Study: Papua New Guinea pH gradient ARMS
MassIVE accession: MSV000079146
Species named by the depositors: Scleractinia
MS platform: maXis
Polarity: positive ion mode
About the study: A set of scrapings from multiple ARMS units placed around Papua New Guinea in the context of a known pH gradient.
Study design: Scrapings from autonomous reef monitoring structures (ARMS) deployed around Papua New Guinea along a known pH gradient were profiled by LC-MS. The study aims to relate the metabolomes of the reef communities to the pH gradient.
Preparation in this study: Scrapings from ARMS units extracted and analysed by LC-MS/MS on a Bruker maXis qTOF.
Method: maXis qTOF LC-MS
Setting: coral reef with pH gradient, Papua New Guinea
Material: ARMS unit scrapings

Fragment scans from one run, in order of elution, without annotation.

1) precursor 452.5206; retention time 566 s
158.9584 181
164.9326 89
178.9672 113
226.9479 166
228.2654 136
233.0878 98
238.9642 148
352.7939 104
383.1722 163
413.2419 113
448.3579 50
452.5177 999

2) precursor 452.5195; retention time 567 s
158.9678 93
165.0917 109
172.1047 84
200.2385 126
204.9321 75
218.9974 122
242.2744 95
259.1145 117
295.1857 73
301.1342 133
371.2995 100
410.2269 53
446.4778 93
450.6929 51
450.8577 64
452.5193 999

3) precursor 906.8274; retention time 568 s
90.9720 173
200.9526 160
226.9493 557
227.9560 139
228.9450 182
300.9836 142
362.9298 272
366.9270 160
429.2606 136
430.9166 999
431.9285 151
498.9109 390
499.9117 154
500.9082 154
566.8995 412
574.8431 136
634.8650 294
704.8418 164

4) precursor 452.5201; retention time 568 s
162.1293 81
195.1133 34
197.9760 90
214.2473 72
221.1181 86
226.9475 82
282.1127 90
318.9138 57
352.0345 75
393.2013 54
452.5208 999

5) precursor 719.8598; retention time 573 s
90.9763 161
107.9635 203
225.1125 172
226.9507 999
243.9384 436
284.9299 158
295.9353 220
311.9288 230
312.9276 223
312.9734 161
336.9224 323
362.9211 185
378.9157 405
380.9023 165
401.2996 189
446.8189 175
446.9093 237
498.8418 161

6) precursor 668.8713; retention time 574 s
159.9668 166
226.9547 999
227.9551 201
249.1658 194
309.1439 177
362.9292 309
387.1382 163
430.9110 416
431.9102 232
463.2018 173
463.8987 156
465.2027 219
465.2370 156
466.3968 180
472.9266 205
519.2667 173
537.9068 153
566.8880 198

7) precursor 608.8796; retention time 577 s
129.9870 58
174.9552 58
200.9535 999
201.9616 102
202.9646 84
226.9521 124
243.9430 77
265.9710 55
268.9397 64
268.9658 79
297.2938 63
331.1521 60
336.9284 149
338.9330 72
372.2722 57
384.1423 57
492.5343 69
606.7133 86

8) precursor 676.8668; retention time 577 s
200.1071 141
200.9592 289
207.1728 106
226.9535 207
265.9560 214
310.9254 110
336.9275 515
404.9147 999
437.2224 118
466.5492 129
467.5471 129
472.9109 256
473.9051 148
515.8913 127
537.9151 127
540.8804 280
541.8906 106
574.8769 106

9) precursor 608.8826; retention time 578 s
158.9633 65
160.1033 71
200.9529 999
202.9562 78
226.9541 296
239.9681 68
244.9809 68
268.9426 82
269.9487 81
294.9338 155
320.8713 84
336.9265 357
346.2407 79
348.8600 90
383.1594 72
383.2802 68
542.2884 77
567.0535 90

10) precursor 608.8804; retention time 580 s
123.9411 92
158.9645 387
200.9513 359
226.9533 385
243.9379 207
268.9400 148
302.2129 98
336.9276 999
358.1574 94
388.8632 102
404.9158 218
409.1719 100
431.9145 133
441.1327 117
477.2559 107
574.4070 102
605.9316 94
606.8922 111

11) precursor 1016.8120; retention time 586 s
135.0011 132
158.9657 144
226.9513 999
242.9230 135
243.9434 157
294.9747 171
336.9334 199
362.9184 146
401.9506 149
404.9166 182
417.1987 146
430.9078 281
430.9398 144
472.8931 130
473.9020 149
608.8931 270
676.8690 199
744.8626 406

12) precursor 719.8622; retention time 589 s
158.9605 348
174.9410 220
184.0701 174
200.9539 266
226.9525 999
242.9406 174
243.9382 322
270.9817 181
310.9266 289
311.9321 315
331.1971 187
336.9305 266
362.9333 444
378.9133 217
430.9194 237
450.0589 223
467.5055 194
467.5399 184
